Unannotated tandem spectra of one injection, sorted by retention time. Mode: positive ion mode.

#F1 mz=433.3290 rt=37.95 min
322.936 7
320.871 8
307.130 14
293.097 15
289.073 90
275.034 100
148.917 43
141.039 44
127.014 33
99.074 10

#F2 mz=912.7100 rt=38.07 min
895.727 6
894.565 11
802.709 5
727.549 6
652.672 13
649.565 100

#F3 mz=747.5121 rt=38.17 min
730.587 8
729.737 26
715.650 4
701.668 4
688.596 9
649.622 7
576.562 7
575.537 100
491.373 4
469.415 6
467.374 7
337.304 6
313.361 5
185.105 6
184.129 21

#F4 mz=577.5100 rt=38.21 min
521.604 20
503.586 42
321.277 65
320.258 100
319.294 51
265.255 48
264.232 91
263.225 64
247.306 13
245.224 18
241.280 18
240.225 57
239.220 50
237.259 13
176.115 15
175.110 14
164.166 14
163.175 12
149.142 16
137.075 18
135.021 14
123.053 13

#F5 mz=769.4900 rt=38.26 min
615.517 5
597.526 100
575.529 37
194.927 39

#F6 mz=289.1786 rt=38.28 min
272.240 33
271.264 100
257.229 6
247.222 14
244.207 17
231.025 12
229.113 19
228.188 21
226.163 8
219.184 10
210.181 7
207.135 8
205.017 9
187.133 5
175.115 14
171.110 10
163.007 18
161.171 5
149.105 9
137.153 7
129.058 11
106.110 46

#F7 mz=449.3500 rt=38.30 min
431.407 11
313.253 43
309.149 43
308.182 40
307.144 6
291.140 100
290.175 99
289.120 47
150.067 4
149.052 5
143.132 25
142.076 85
141.033 100
99.118 24
85.079 35

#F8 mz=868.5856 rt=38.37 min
850.610 4
683.630 10
624.540 100
623.596 17
575.559 27

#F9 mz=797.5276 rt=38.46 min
625.515 11
369.278 21
313.273 14
313.251 12
295.241 5
185.076 13
184.072 100

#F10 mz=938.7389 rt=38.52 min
920.714 100
903.703 30
888.498 20
878.641 51
859.239 14
841.716 13
839.612 17
806.573 24
739.626 13
711.551 21
701.426 30
688.721 22
676.378 14
675.600 22
607.493 15
599.569 19
587.547 19
575.727 17
484.370 15
427.186 13
345.279 14
233.982 15

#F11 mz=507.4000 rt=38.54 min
491.138 6
490.294 14
489.458 100
477.393 7
462.309 73
461.494 23
448.419 22
447.348 13
444.386 7
430.455 4
377.342 6
313.267 6
309.227 4
289.159 6
225.069 4
156.127 8
155.069 15
137.070 4

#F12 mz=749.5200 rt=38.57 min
732.652 7
731.669 85
704.541 8
690.525 17
689.595 7
651.623 10
630.459 7
623.636 16
608.636 22
577.656 51
576.607 8
575.595 7
564.684 11
391.330 39
390.244 37
385.241 9
365.358 9
364.334 13
360.327 13
359.297 8
185.086 16
184.065 100

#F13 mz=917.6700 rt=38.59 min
471.337 57
470.361 100
469.347 54

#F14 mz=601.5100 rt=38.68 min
583.492 4
527.644 4
345.339 6
319.233 7
315.246 51
314.256 100
313.250 58
270.197 8
269.254 5
265.237 8
263.227 6
204.176 4
203.116 5

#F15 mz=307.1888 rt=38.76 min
289.094 28
166.985 32
148.951 100
141.056 26
99.063 8

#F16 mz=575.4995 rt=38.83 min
519.546 14
501.454 33
319.221 100
313.299 11
301.192 9
265.274 8
263.199 90
245.145 23
239.170 62
221.215 10
189.105 9
177.116 10
175.032 16
163.055 16
161.058 11
151.088 8
149.096 10
147.089 9
137.035 9
135.004 11
132.981 8
123.096 12

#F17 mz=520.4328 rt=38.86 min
511.962 15
504.262 17
503.458 53
502.517 86
501.487 16
475.235 100
460.171 19
457.366 19
447.372 18
439.242 13
414.149 6
390.309 13
362.318 6
321.241 6
303.153 7
282.238 10
264.258 29
229.176 7
219.151 10
184.054 7
169.091 12
155.124 9

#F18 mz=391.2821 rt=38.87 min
373.254 7
279.078 100
260.921 23
166.934 18
148.967 97
71.089 11

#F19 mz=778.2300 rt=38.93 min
760.604 14
743.081 100
606.587 32
588.694 5
521.177 8
505.158 26
504.191 11
503.124 10
447.182 13
445.248 7
431.106 14
430.149 7
429.072 6
373.105 10
372.081 11
371.091 11
357.108 8
355.072 9
297.014 7
283.111 5
281.039 11
184.019 18

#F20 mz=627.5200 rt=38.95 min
609.535 10
371.251 10
370.341 20
369.323 16
341.279 100
340.273 98
339.266 46
315.323 11
314.225 27
313.330 19
270.249 7
269.256 9
239.273 8
203.151 7
201.114 10
199.161 9
186.142 8
172.162 7
171.013 9
159.074 8
157.061 8
144.982 8

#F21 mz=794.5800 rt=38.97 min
577.561 100
576.624 31
575.576 15

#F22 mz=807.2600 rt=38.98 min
789.563 24
788.600 28
751.489 42
744.220 100
743.433 23
666.632 26
665.629 28
506.181 50
505.123 64
504.236 37
448.186 29
447.085 18
446.237 20
432.100 29
431.059 38
430.107 32
373.116 23
372.159 30
371.146 22
355.094 22
281.095 28
184.094 57

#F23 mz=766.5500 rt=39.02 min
749.617 15
748.470 12
703.667 4
625.651 28
594.530 4
550.502 5
549.542 100

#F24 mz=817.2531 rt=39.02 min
800.700 11
646.687 4
645.538 11
633.623 30
601.604 100
600.596 41
599.523 9
183.996 7

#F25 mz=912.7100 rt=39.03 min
895.627 44
894.854 100
876.606 12
869.820 12
851.611 14
849.624 35
813.810 16
793.444 14
792.604 22
752.623 16
741.811 14
740.663 21
727.645 45
653.553 27
652.630 75
649.704 53
615.599 36
575.659 13
564.315 14
507.178 12
289.234 21
287.028 16

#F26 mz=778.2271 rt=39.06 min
762.518 6
761.664 5
745.053 100
607.641 6
523.220 5
507.114 19
506.175 11
505.069 18
504.099 5
449.202 9
447.152 9
433.111 7
432.167 5
431.056 8
374.194 7
373.084 12
372.106 5
357.168 10
354.918 5
283.011 11
281.034 6
184.040 14

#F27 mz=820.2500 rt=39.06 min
647.497 13
626.517 5
625.520 9
222.012 9
195.002 92
184.072 100
176.992 5

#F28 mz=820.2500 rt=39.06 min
648.522 39
647.532 100
625.684 14
603.553 8
602.586 8
575.647 6
194.931 9
184.084 13

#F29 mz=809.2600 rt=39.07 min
791.602 12
790.656 19
746.256 48
637.589 23
624.562 100
623.579 40
576.551 10
508.181 22
507.220 10
506.181 30
504.975 15
448.228 16
447.054 16
433.202 10
432.177 17
431.247 11
374.135 17
373.108 22
372.139 10
283.075 12
282.070 12
184.008 56

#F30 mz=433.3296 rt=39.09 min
415.373 7
345.014 4
322.911 18
320.913 22
307.180 18
293.147 21
289.066 95
275.117 100
148.986 41
141.057 55
127.067 49
99.055 11
85.084 24

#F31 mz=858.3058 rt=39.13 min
840.573 52
839.936 18
826.750 7
822.694 12
798.571 6
771.614 12
760.731 12
695.737 7
686.547 13
685.561 6
673.566 100
668.586 9
666.630 7
652.506 19
651.638 9
616.289 6
601.484 7
597.605 15
576.564 6
524.491 7
283.049 12
184.007 9

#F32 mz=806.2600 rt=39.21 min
743.085 100
521.229 19
520.228 18
505.161 100
504.276 33
503.216 64
447.269 44
446.262 33
445.187 29
431.152 45
430.216 37
429.126 37
373.108 43
372.108 28
371.160 40
357.149 29
355.142 30
340.968 23
298.133 17
283.129 22
282.026 17
281.059 51

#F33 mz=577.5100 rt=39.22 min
521.555 12
503.540 32
502.507 12
321.245 55
320.263 90
319.258 54
265.157 44
264.197 100
263.226 72
246.249 18
245.251 14
241.202 14
240.206 48
239.172 40
189.097 10
177.109 13
175.108 15
163.103 12
161.102 11
149.049 14
135.145 11
123.067 13

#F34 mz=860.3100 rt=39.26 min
843.729 13
842.661 60
841.699 18
802.657 26
801.673 5
800.106 10
797.338 7
773.610 13
762.718 10
755.754 5
688.597 6
675.569 100
674.596 11
657.499 15
653.644 7
652.524 6
623.635 7
600.594 21
575.855 5
503.139 5
237.078 6
184.026 7

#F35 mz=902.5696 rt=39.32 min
884.784 100
867.558 18
866.571 10
857.582 13
844.593 17
843.666 16
842.613 15
817.525 61
815.419 11
791.497 58
717.772 27
699.494 28
673.723 9
642.463 13
603.486 10
599.638 12
470.315 31
469.429 27
456.440 56
455.338 43
286.902 39
249.022 10

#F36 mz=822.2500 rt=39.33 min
804.674 100
803.607 35
786.481 5
763.553 11
748.494 5
650.529 24
649.511 83
648.723 11
647.527 8
637.540 26
627.605 9
626.648 5
604.578 10
602.655 5
601.615 7
599.667 7
575.515 32
496.361 9
433.296 8
221.991 7
185.089 5
183.996 44

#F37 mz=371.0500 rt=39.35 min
355.825 6
355.088 100
353.138 12
329.016 54
311.008 6
294.965 5
259.196 14
241.184 4
195.054 13
128.985 5

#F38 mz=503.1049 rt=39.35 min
415.035 8
359.027 11
344.975 44
341.016 9
326.964 7
299.060 65
281.050 53
239.093 6
221.083 15
167.055 26
149.044 100
147.064 6

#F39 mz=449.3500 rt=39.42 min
431.337 5
309.158 20
308.122 17
307.143 5
291.098 97
290.125 100
289.179 34
143.066 15
142.084 50
141.080 70
99.100 21
86.083 11
85.085 20

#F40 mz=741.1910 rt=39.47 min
724.613 17
723.570 100
722.568 36
697.912 28
696.663 21
682.567 50
681.585 79
677.882 15
654.508 18
643.616 39
642.533 27
617.602 26
600.698 29
599.977 15
569.381 18
568.559 14
549.487 21
477.765 15
459.408 15
437.268 14
433.424 15
184.120 81

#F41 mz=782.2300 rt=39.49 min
764.562 52
763.584 19
747.007 79
723.551 38
722.530 14
697.570 9
641.548 73
640.535 10
599.595 10
597.536 8
509.267 12
508.088 10
507.170 21
506.074 8
449.142 9
374.171 7
373.118 7
357.049 8
183.988 100

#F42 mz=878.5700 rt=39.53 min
861.757 15
860.635 68
842.708 7
820.664 8
818.488 32
815.643 17
804.635 14
803.963 8
802.795 7
793.683 61
792.653 18
791.572 95
780.314 10
717.700 7
693.616 100
687.468 8
636.541 7
599.652 12
576.536 8
485.300 7
286.968 12
184.051 18

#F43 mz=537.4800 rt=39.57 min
521.101 10
520.135 100
519.472 18
505.101 4
504.095 36
503.333 4
282.041 14
281.023 13
239.202 16
225.142 16
123.030 4

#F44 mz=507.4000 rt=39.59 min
490.397 5
489.420 29
462.391 100
448.374 10
155.099 9

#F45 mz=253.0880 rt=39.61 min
236.191 11
235.152 100
225.264 5
217.163 14
211.011 74
207.220 11
197.180 9
195.076 67
193.009 21
175.097 6
169.091 10
143.144 4
137.135 7

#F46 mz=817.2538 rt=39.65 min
599.939 11
573.116 10
565.226 11
503.540 9
491.901 12
450.408 10
447.339 18
439.710 10
366.372 9
345.661 13
318.663 10
315.043 10
311.995 10
307.171 11
216.985 14
198.973 100
193.036 17
185.077 21
184.072 94

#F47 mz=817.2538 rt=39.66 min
799.835 12
798.805 20
748.966 11
743.660 10
663.626 18
645.572 80
641.832 9
632.632 78
631.703 92
624.698 29
623.682 14
600.587 92
599.622 100
577.418 10
514.581 12
513.429 15
473.666 9
328.332 15
327.297 23
325.242 9
199.010 73
184.104 60

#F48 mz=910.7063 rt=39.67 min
910.720 56
893.571 44
892.554 100
864.737 17
852.787 20
851.627 18
850.544 15
825.506 23
823.703 17
791.756 66
770.573 28
738.762 14
736.649 11
725.712 65
651.618 44
650.631 35
649.624 40
609.220 16
545.500 13
541.443 16
286.009 11
283.054 24

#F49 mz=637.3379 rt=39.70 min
581.235 12
432.089 7
431.171 100
375.065 37
367.166 11
353.160 22
311.125 4
297.083 13
285.087 6
229.005 4

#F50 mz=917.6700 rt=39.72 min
899.617 6
869.542 4
471.325 63
470.321 100
469.301 55
287.024 6

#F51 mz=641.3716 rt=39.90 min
624.536 4
623.620 12
578.589 6
469.499 7
341.369 6
195.019 100

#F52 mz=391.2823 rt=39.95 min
373.279 8
279.833 5
279.106 100
261.001 20
167.011 23
148.988 95
113.081 37

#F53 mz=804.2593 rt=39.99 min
786.598 27
785.698 15
761.652 11
745.733 18
741.177 58
717.460 8
663.595 13
632.533 10
619.521 78
618.517 9
609.591 30
519.098 22
503.102 100
445.100 55
429.093 54
371.065 47
355.031 39
340.963 15
296.955 12
280.972 48
266.941 8
183.975 27

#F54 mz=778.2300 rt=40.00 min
760.647 56
759.764 5
743.167 53
742.086 5
637.627 11
583.618 7
538.434 5
521.245 9
505.075 13
503.265 11
492.424 6
447.211 7
445.169 6
431.130 7
418.261 100
373.140 7
372.207 5
371.269 6
361.248 43
355.135 6
281.006 8
183.973 99

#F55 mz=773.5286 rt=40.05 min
756.516 13
755.482 100
730.781 5
717.611 6
715.520 8
714.532 50
713.573 11
632.628 20
601.559 53
588.679 9
521.526 8
507.397 5
461.422 11
435.287 42
434.315 46
433.324 34
391.404 20
390.371 14
389.402 5
337.271 8
185.071 16
184.044 89

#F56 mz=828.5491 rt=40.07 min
811.532 4
810.589 45
741.393 11
687.653 4
643.564 23
629.636 4
444.289 14
385.300 8
183.986 100

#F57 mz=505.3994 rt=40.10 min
505.394 5
497.399 5
488.523 30
487.532 57
486.894 30
485.381 4
460.368 100
459.681 13
447.491 9
445.187 17
437.127 5
428.315 6
417.298 6
415.665 5
409.915 5
343.070 4
306.199 4
283.016 7
247.303 7
165.084 5
144.089 5
127.118 5

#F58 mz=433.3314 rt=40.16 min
415.344 19
388.260 5
322.963 24
320.875 29
318.974 4
307.227 25
293.120 32
289.051 100
275.112 84
274.334 9
210.897 4
148.926 24
141.067 56
127.048 54
99.137 16

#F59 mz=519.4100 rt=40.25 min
503.252 13
502.526 30
501.428 100
488.332 7
487.502 7
477.503 6
475.238 8
474.317 40
473.288 11
463.522 7
461.335 21
460.370 11
459.385 24
445.346 17
431.279 9
429.305 6
389.457 6
365.843 7
311.286 7
281.066 14
265.016 7
253.243 9

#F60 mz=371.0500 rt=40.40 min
355.078 28
353.030 30
329.025 100
325.201 5
310.970 12
294.973 9
259.153 41
241.089 16
194.959 20
147.003 14
128.966 14

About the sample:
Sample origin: Mus musculus
Mass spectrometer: LTQ Orbitrap Velos
Preparation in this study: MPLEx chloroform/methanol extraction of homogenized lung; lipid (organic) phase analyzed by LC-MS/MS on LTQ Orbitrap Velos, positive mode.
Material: lung
Time: 4 days
Method: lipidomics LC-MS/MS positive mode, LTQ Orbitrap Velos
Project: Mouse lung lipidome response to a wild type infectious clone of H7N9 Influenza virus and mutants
